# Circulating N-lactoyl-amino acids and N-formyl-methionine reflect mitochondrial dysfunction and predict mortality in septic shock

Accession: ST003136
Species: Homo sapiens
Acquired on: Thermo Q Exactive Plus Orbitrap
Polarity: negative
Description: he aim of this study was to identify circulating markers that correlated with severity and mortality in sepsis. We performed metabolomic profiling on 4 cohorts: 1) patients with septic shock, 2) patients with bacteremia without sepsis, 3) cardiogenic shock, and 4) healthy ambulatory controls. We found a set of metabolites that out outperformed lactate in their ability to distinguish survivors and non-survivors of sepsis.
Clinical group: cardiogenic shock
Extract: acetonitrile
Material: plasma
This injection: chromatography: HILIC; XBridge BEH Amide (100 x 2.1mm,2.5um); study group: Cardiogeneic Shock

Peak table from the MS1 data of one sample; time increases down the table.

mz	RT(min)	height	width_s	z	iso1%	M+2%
166.018	3.76	4.3e5	6	-	-	-
196.028	3.76	4.3e5	6	-	-	-
158.082	3.76	3.9e5	9	-	-	-
144.067	3.76	3.7e5	11	1	12	-
105.019	3.76	3.6e5	11	-	-	-
119.045	3.76	3.4e5	15	-	-	-
126.031	3.76	2.9e5	12	-	-	-
173.082	3.76	2.7e5	11	-	-	-
187.098	3.76	2.2e5	11	-	-	-
130.051	3.76	2.2e5	16	-	-	-
178.051	3.76	2.1e5	11	-	-	-
615.102	3.76	2.0e5	6	-	-	-
121.033	3.76	1.4e5	10	-	-	-
120.049	3.76	1.1e5	12	-	-	-
174.077	3.76	1.0e5	7	-	-	-
157.062	3.76	1.0e5	10	-	-	-
108.920	3.76	9.7e4	27	-	-	-
121.044	3.76	9.7e4	9	-	-	-
114.056	3.76	8.6e4	15	-	-	-
156.030	3.76	8.2e4	11	-	-	-
156.067	3.76	8.0e4	17	-	-	-
123.056	3.76	7.9e4	5	-	-	-
171.066	3.76	6.7e4	22	-	-	-
185.082	3.76	6.2e4	15	-	-	-
838.671	3.76	5.9e4	10	-	-	-
355.984	3.76	5.2e4	10	-	-	-
170.046	3.76	5.0e4	11	-	-	-
154.026	3.76	4.2e4	15	-	-	-
94.995	3.76	4.0e4	15	-	-	-
271.228	3.76	3.4e4	14	-	-	-
192.067	3.76	3.0e4	11	-	-	-
105.053	3.78	7.8e5	5	-	-	-
129.036	3.78	6.7e5	5	-	-	-
126.987	3.78	6.1e5	5	-	-	-
207.014	3.78	5.3e5	9	-	-	-
180.034	3.78	4.7e5	5	-	-	-
115.040	3.78	4.7e5	20	-	-	-
74.025	3.78	4.4e5	16	-	-	-
111.045	3.78	4.1e5	6	-	-	-
279.233	3.78	4.0e5	19	-	-	-
283.264	3.78	3.7e5	25	1	20	-
183.139	3.78	3.6e5	5	-	-	-
251.021	3.78	3.4e5	6	-	-	-
94.981	3.78	3.0e5	5	-	-	-
144.030	3.78	2.9e5	5	-	-	-
93.997	3.78	2.9e5	4	-	-	-
314.056	3.78	2.9e5	6	2	35	-
147.066	3.78	2.7e5	5	-	-	-
281.249	3.78	2.7e5	21	1	26	-
79.957	3.78	2.5e5	5	-	-	-
249.061	3.78	2.4e5	7	-	-	-
139.017	3.78	2.2e5	4	-	-	-
145.014	3.78	2.1e5	17	-	-	-
186.113	3.78	2.1e5	4	-	-	-
254.040	3.78	1.9e5	5	-	-	-
170.082	3.78	1.8e5	5	-	-	-
250.024	3.78	1.6e5	6	-	-	-
172.062	3.78	1.6e5	5	-	-	-
231.068	3.78	1.5e5	7	-	-	-
126.996	3.78	1.5e5	5	-	-	-
106.063	3.78	1.5e5	4	-	-	-
106.055	3.78	1.4e5	4	-	-	-
159.030	3.78	1.2e5	6	-	-	-
234.080	3.78	1.2e5	4	-	-	-
250.039	3.78	1.1e5	11	-	-	-
91.051	3.78	1.0e5	21	-	-	-
206.017	3.78	1.0e5	7	-	-	-
189.004	3.78	1.0e5	9	-	-	-
252.080	3.78	1.0e5	5	-	-	-
303.233	3.78	9.1e4	15	-	-	-
122.025	3.78	9.0e4	34	-	-	-
157.050	3.78	7.9e4	16	-	-	-
253.217	3.78	7.6e4	19	-	-	-
340.076	3.78	7.6e4	5	-	-	-
171.103	3.78	7.4e4	39	-	-	-
269.212	3.78	7.3e4	20	-	-	-
260.096	3.78	6.4e4	6	-	-	-
253.144	3.78	6.2e4	10	-	-	-
175.025	3.78	5.8e4	14	-	-	-
260.017	3.78	5.6e4	6	-	-	-
155.046	3.78	5.5e4	19	-	-	-
297.027	3.78	5.5e4	7	-	-	-
123.020	3.78	5.5e4	29	-	-	-
297.243	3.78	5.2e4	14	-	-	-
295.228	3.78	5.1e4	12	-	-	-
139.051	3.78	5.1e4	15	-	-	-
141.031	3.78	5.0e4	34	-	-	-
99.045	3.78	4.7e4	10	-	-	-
140.035	3.78	4.0e4	14	-	-	-
143.046	3.78	4.0e4	16	-	-	-
120.038	3.78	3.8e4	15	-	-	-
185.118	3.78	3.5e4	15	-	-	-
97.030	3.78	3.0e4	12	-	-	-
195.033	3.80	3.8e5	7	-	-	-
230.997	3.80	3.7e5	5	-	-	-
236.103	3.80	2.9e5	7	-	-	-
464.302	3.80	2.8e5	10	1	27	-
100.004	3.80	2.7e5	11	-	-	-
328.998	3.80	2.1e5	9	-	-	-
232.087	3.80	1.8e5	6	-	-	-
284.991	3.80	1.7e5	7	-	-	-
158.046	3.80	1.7e5	6	-	-	-
232.028	3.80	1.6e5	5	-	-	-
190.018	3.80	1.5e5	5	-	-	-
112.040	3.80	1.4e5	19	-	-	-
128.047	3.80	1.4e5	7	-	-	-
113.024	3.80	1.3e5	16	-	-	-
337.058	3.80	1.3e5	6	-	-	-
243.051	3.80	1.2e5	5	-	-	-
325.165	3.80	1.2e5	7	-	-	-
328.002	3.80	1.0e5	7	-	-	-
479.228	3.80	1.0e5	9	-	-	-
143.131	3.80	8.8e4	6	-	-	-
276.018	3.80	8.7e4	9	-	-	-
230.022	3.80	8.7e4	6	-	-	-
143.071	3.80	8.6e4	39	-	-	-
311.995	3.80	8.6e4	4	-	-	-
288.010	3.80	7.8e4	6	-	-	-
295.807	3.80	7.5e4	46	-	-	-
134.865	3.80	7.5e4	50	-	-	-
345.155	3.80	7.4e4	10	-	-	-
289.189	3.80	7.3e4	9	-	-	-
332.017	3.80	7.1e4	6	-	-	-
243.160	3.80	7.1e4	10	-	-	-
150.056	3.80	7.1e4	12	-	-	-
111.009	3.80	7.0e4	15	-	-	-
135.031	3.80	5.1e4	17	-	-	-
277.941	3.80	4.9e4	22	-	-	-
124.040	3.80	4.7e4	21	-	-	-
91.029	3.80	4.4e4	14	-	-	-
154.051	3.80	4.4e4	10	-	-	-
138.031	3.80	4.3e4	12	-	-	-
120.977	3.80	3.7e4	34	-	-	-
126.020	3.80	3.6e4	34	-	-	-
395.128	3.80	3.2e4	7	-	-	-
118.965	3.80	2.9e4	13	-	-	-
233.084	3.82	6.4e5	7	1	19	-
137.024	3.82	3.6e5	22	-	-	-
93.035	3.82	1.4e5	7	-	-	-
92.975	3.82	1.2e5	30	-	-	-
274.003	3.82	1.2e5	5	-	-	-
132.868	3.82	1.2e5	44	-	-	-
406.975	3.82	9.6e4	7	-	-	-
110.025	3.82	9.5e4	26	-	-	-
157.087	3.82	8.8e4	35	-	-	-
159.024	3.82	8.4e4	11	-	-	-
235.106	3.82	7.8e4	5	-	-	-
327.162	3.82	7.5e4	7	-	-	-
356.915	3.82	6.4e4	41	-	-	-
187.120	3.82	5.6e4	6	-	-	-
136.052	3.82	4.4e4	24	-	-	-
233.934	3.82	3.8e4	21	-	-	-
224.028	3.84	6.8e5	9	-	-	-
312.908	3.84	2.1e5	9	1	27	-
157.027	3.84	2.0e5	11	-	-	-
163.007	3.84	1.7e5	7	-	-	-
242.044	3.84	1.7e5	9	-	-	-
147.047	3.84	1.6e5	10	-	-	-
303.002	3.84	1.4e5	10	-	-	-
226.023	3.84	1.4e5	6	-	-	-
259.013	3.84	9.6e4	6	-	-	-
251.094	3.84	9.4e4	5	-	-	-
248.064	3.84	7.9e4	10	-	-	-
244.041	3.84	6.0e4	6	-	-	-
380.905	3.84	5.7e4	9	-	-	-
123.902	3.84	5.3e4	16	-	-	-
96.960	3.84	4.9e4	6	-	-	-
156.912	3.84	4.1e4	16	-	-	-
177.040	3.84	3.7e4	17	-	-	-
208.935	3.86	5.9e5	10	-	-	-
100.023	3.86	4.6e5	6	-	-	-
539.250	3.86	3.6e5	6	1	30	-
144.012	3.86	2.6e5	6	-	-	-
181.072	3.86	2.3e5	7	-	-	-
210.932	3.86	2.2e5	9	-	-	-
262.039	3.86	1.6e5	6	-	-	-
121.051	3.86	1.3e5	10	-	-	-
739.803	3.86	1.3e5	9	-	-	-
223.009	3.86	1.0e5	10	-	-	-
197.045	3.86	8.2e4	10	-	-	-
220.061	3.86	8.1e4	7	-	-	-
144.103	3.86	6.8e4	9	-	-	-
355.068	3.86	6.4e4	5	-	-	-
261.001	3.86	6.1e4	6	-	-	-
209.934	3.86	5.5e4	16	-	-	-
171.139	3.86	5.3e4	15	-	-	-
193.017	3.86	5.1e4	6	-	-	-
741.800	3.86	4.9e4	5	-	-	-
146.051	3.86	4.3e4	5	-	-	-
336.073	3.88	3.3e5	6	-	-	-
267.124	3.88	1.0e5	8	-	-	-
303.050	3.88	8.3e4	9	-	-	-
332.077	3.88	7.6e4	5	-	-	-
220.887	3.88	7.0e4	24	-	-	-
221.034	3.88	6.3e4	10	-	-	-
132.946	3.88	5.7e4	5	-	-	-
102.038	3.88	5.0e4	30	-	-	-
112.896	3.88	4.7e4	11	-	-	-
280.936	3.88	4.5e4	45	-	-	-
300.067	3.88	4.4e4	16	-	-	-
108.020	3.88	2.8e4	15	-	-	-
195.811	3.90	7.6e5	11	-	-	-
246.992	3.90	7.1e5	6	-	-	-
315.042	3.90	6.3e5	9	1	13	-
160.935	3.90	5.8e5	5	-	-	-
307.119	3.90	5.1e5	6	-	-	-
213.017	3.90	4.5e5	10	-	-	-
199.805	3.90	4.2e5	11	-	-	-
166.835	3.90	3.9e5	8	-	-	-
220.971	3.90	3.3e5	13	-	-	-
238.913	3.90	2.5e5	5	-	-	-
267.073	3.90	2.0e5	8	-	-	-
343.995	3.90	2.0e5	8	-	-	-
215.014	3.90	1.8e5	10	-	-	-
168.832	3.90	1.7e5	9	-	-	-
251.945	3.90	1.6e5	12	-	-	-
159.939	3.90	1.5e5	5	-	-	-
159.103	3.90	1.5e5	6	-	-	-
222.968	3.90	1.3e5	14	-	-	-
421.125	3.90	1.2e5	4	-	-	-
253.942	3.90	1.1e5	42	-	-	-
159.845	3.90	1.1e5	10	-	-	-
201.802	3.90	1.1e5	5	-	-	-
255.822	3.90	1.1e5	9	-	-	-
167.837	3.90	1.0e5	13	-	-	-
298.043	3.90	1.0e5	5	-	-	-
257.819	3.90	9.7e4	8	-	-	-
166.984	3.90	9.4e4	14	-	-	-
263.051	3.90	9.0e4	5	-	-	-
509.276	3.90	8.8e4	5	-	-	-
260.041	3.90	8.1e4	4	-	-	-
217.062	3.90	7.0e4	5	-	-	-
316.890	3.90	6.8e4	11	-	-	-
442.142	3.90	6.5e4	9	-	-	-
156.043	3.90	5.7e4	10	-	-	-
216.051	3.90	5.7e4	10	-	-	-
87.020	3.90	5.3e4	22	-	-	-
114.031	3.90	5.1e4	14	-	-	-
130.087	3.90	5.1e4	15	-	-	-
156.878	3.90	4.5e4	10	-	-	-
114.934	3.90	4.4e4	12	-	-	-
99.926	3.90	4.2e4	11	-	-	-
163.839	3.90	3.8e4	10	-	-	-
301.051	3.90	3.7e4	15	-	-	-
221.970	3.90	3.0e4	6	-	-	-
84.951	3.92	8.0e5	15	-	-	-
251.129	3.92	7.3e5	6	1	15	-
135.895	3.92	7.3e5	8	1	7	32
210.842	3.92	6.6e5	9	-	-	-
201.027	3.92	6.1e5	8	-	-	-
781.813	3.92	5.3e5	6	1	17	35
276.978	3.92	5.2e5	8	-	-	-
158.021	3.92	4.1e5	8	-	-	-
174.964	3.92	3.9e5	13	1	14	41
98.967	3.92	3.8e5	16	-	-	-
212.839	3.92	3.5e5	8	-	-	-
154.881	3.92	3.3e5	10	-	-	-
115.015	3.92	3.3e5	11	-	-	-
132.900	3.92	3.1e5	8	-	-	-
284.775	3.92	2.8e5	9	-	-	-
195.906	3.92	2.4e5	9	-	-	-
219.037	3.92	2.1e5	10	-	-	-
272.795	3.92	2.1e5	9	-	-	-
140.913	3.92	2.0e5	13	-	-	-
91.030	3.92	2.0e5	10	-	-	-
371.105	3.92	1.8e5	9	-	-	-
148.991	3.92	1.7e5	6	-	-	-
181.000	3.92	1.7e5	15	-	-	-
278.975	3.92	1.7e5	8	-	-	-
142.910	3.92	1.6e5	13	-	-	-
294.993	3.92	1.6e5	6	-	-	-
261.088	3.92	1.5e5	6	-	-	-
275.982	3.92	1.5e5	6	-	-	-
200.986	3.92	1.4e5	9	-	-	-
235.068	3.92	1.4e5	10	-	-	-
177.023	3.92	1.3e5	8	-	-	-
298.166	3.92	1.2e5	4	-	-	-
161.842	3.92	1.2e5	9	-	-	-
226.996	3.92	1.1e5	20	-	-	-
117.929	3.92	1.1e5	12	-	-	-
157.037	3.92	1.1e5	10	-	-	-
241.145	3.92	1.0e5	6	-	-	-
169.834	3.92	1.0e5	13	-	-	-
168.858	3.92	9.9e4	9	-	-	-
173.968	3.92	9.7e4	14	-	-	-
277.978	3.92	9.5e4	8	-	-	-
128.999	3.92	9.5e4	6	-	-	-
153.869	3.92	9.4e4	8	-	-	-
186.077	3.92	9.2e4	6	-	-	-
166.860	3.92	7.8e4	9	-	-	-
269.051	3.92	7.6e4	5	-	-	-
214.836	3.92	7.4e4	8	-	-	-
288.769	3.92	7.0e4	9	-	-	-
214.997	3.92	6.8e4	20	-	-	-
173.057	3.92	6.6e4	14	-	-	-
275.036	3.92	6.6e4	19	-	-	-
237.003	3.92	5.9e4	6	-	-	-
138.890	3.92	5.9e4	8	-	-	-
231.028	3.92	5.6e4	9	-	-	-
476.183	3.92	5.4e4	5	-	-	-
342.078	3.92	5.4e4	6	-	-	-
237.066	3.92	5.3e4	8	-	-	-
155.866	3.92	5.3e4	5	-	-	-
271.041	3.92	5.0e4	5	-	-	-
130.996	3.92	4.9e4	6	-	-	-
273.092	3.92	4.7e4	8	-	-	-
222.991	3.92	4.6e4	43	-	-	-
173.987	3.92	4.6e4	17	-	-	-
265.038	3.92	4.5e4	8	-	-	-
183.016	3.92	4.4e4	11	-	-	-
404.686	3.92	4.4e4	6	-	-	-
134.047	3.92	4.3e4	13	-	-	-
122.036	3.92	4.1e4	15	-	-	-
330.919	3.94	7.3e5	8	1	23	40
87.045	3.94	6.6e5	6	-	-	-
270.798	3.94	6.1e5	9	-	-	-
266.804	3.94	5.9e5	9	-	-	-
201.054	3.94	5.7e5	6	-	-	-
208.845	3.94	5.0e5	9	-	-	-
229.144	3.94	4.4e5	5	-	-	-
173.004	3.94	3.4e5	6	-	-	-
326.760	3.94	2.9e5	8	-	-	-
130.957	3.94	2.7e5	8	-	-	-
328.757	3.94	2.4e5	8	-	-	-
329.923	3.94	2.0e5	8	-	-	-
286.772	3.94	1.9e5	10	-	-	-
325.081	3.94	1.8e5	6	-	-	-
227.129	3.94	1.8e5	5	-	-	-
282.778	3.94	1.7e5	9	-	-	-
203.051	3.94	1.6e5	6	-	-	-
293.176	3.94	1.5e5	13	-	-	-
324.762	3.94	1.5e5	8	-	-	-
384.718	3.94	1.4e5	8	-	-	-
175.001	3.94	1.4e5	6	-	-	-
233.103	3.94	1.2e5	8	-	-	-
226.816	3.94	1.2e5	9	-	-	-
330.754	3.94	1.2e5	8	-	-	-
386.715	3.94	1.1e5	6	-	-	-
344.731	3.94	1.0e5	8	-	-	-
342.734	3.94	1.0e5	8	-	-	-
329.152	3.94	9.9e4	5	-	-	-
444.674	3.94	9.5e4	6	-	-	-
224.819	3.94	8.3e4	8	-	-	-
442.677	3.94	8.0e4	6	-	-	-
400.692	3.94	7.6e4	6	-	-	-
388.712	3.94	7.2e4	6	-	-	-
402.689	3.94	7.2e4	6	-	-	-
340.736	3.94	7.0e4	6	-	-	-
583.229	3.94	6.5e4	5	-	-	-
446.671	3.94	6.4e4	6	-	-	-
228.813	3.94	6.3e4	8	-	-	-
382.721	3.94	6.3e4	6	-	-	-
502.632	3.94	6.3e4	8	-	-	-
327.078	3.94	6.0e4	6	-	-	-
458.651	3.94	5.9e4	8	-	-	-
460.648	3.94	5.7e4	6	-	-	-
504.630	3.94	5.5e4	6	-	-	-
346.728	3.94	5.1e4	6	-	-	-
187.061	3.94	5.0e4	22	-	-	-
516.609	3.94	3.5e4	5	-	-	-
106.041	3.96	6.9e4	16	-	-	-
171.832	3.96	6.9e4	10	-	-	-
462.645	3.96	4.2e4	5	-	-	-
130.023	3.96	3.5e4	6	-	-	-
112.052	3.99	7.3e5	9	-	-	-
220.024	3.99	2.8e5	6	-	-	-
185.045	3.99	9.8e4	5	-	-	-
222.021	3.99	9.6e4	4	-	-	-
109.041	3.99	8.5e4	19	-	-	-
172.098	3.99	8.1e4	5	-	-	-
225.005	3.99	3.1e4	6	-	-	-
99.045	4.01	6.9e5	6	-	-	-
131.071	4.01	1.7e5	14	-	-	-
268.009	4.01	1.1e5	5	-	-	-
143.035	4.01	9.9e4	9	-	-	-
74.962	4.01	7.8e4	5	-	-	-
232.976	4.01	6.8e4	5	-	-	-
132.921	4.01	5.9e4	5	-	-	-
236.056	4.01	5.5e4	6	-	-	-
134.918	4.01	4.2e4	5	-	-	-
247.043	4.01	3.1e4	6	-	-	-
443.156	4.03	3.0e5	10	1	19	-
124.002	4.03	2.7e5	15	-	-	-
313.908	4.03	4.2e4	6	-	-	-
156.001	4.03	4.0e4	11	-	-	-
120.057	4.03	3.9e4	10	-	-	-
185.022	4.03	3.7e4	6	-	-	-
121.029	4.05	4.5e5	6	-	-	-
182.032	4.05	3.7e5	16	-	-	-
209.013	4.05	2.6e5	5	-	-	-
215.067	4.05	1.9e5	7	-	-	-
119.017	4.05	1.8e5	15	-	-	-
167.997	4.05	1.5e5	7	-	-	-
334.974	4.05	1.0e5	5	-	-	-
434.917	4.05	9.8e4	6	-	-	-
127.001	4.05	9.5e4	12	-	-	-
179.038	4.05	9.5e4	19	-	-	-
336.971	4.05	8.6e4	5	-	-	-
394.929	4.05	7.1e4	5	-	-	-
167.932	4.05	6.3e4	9	-	-	-
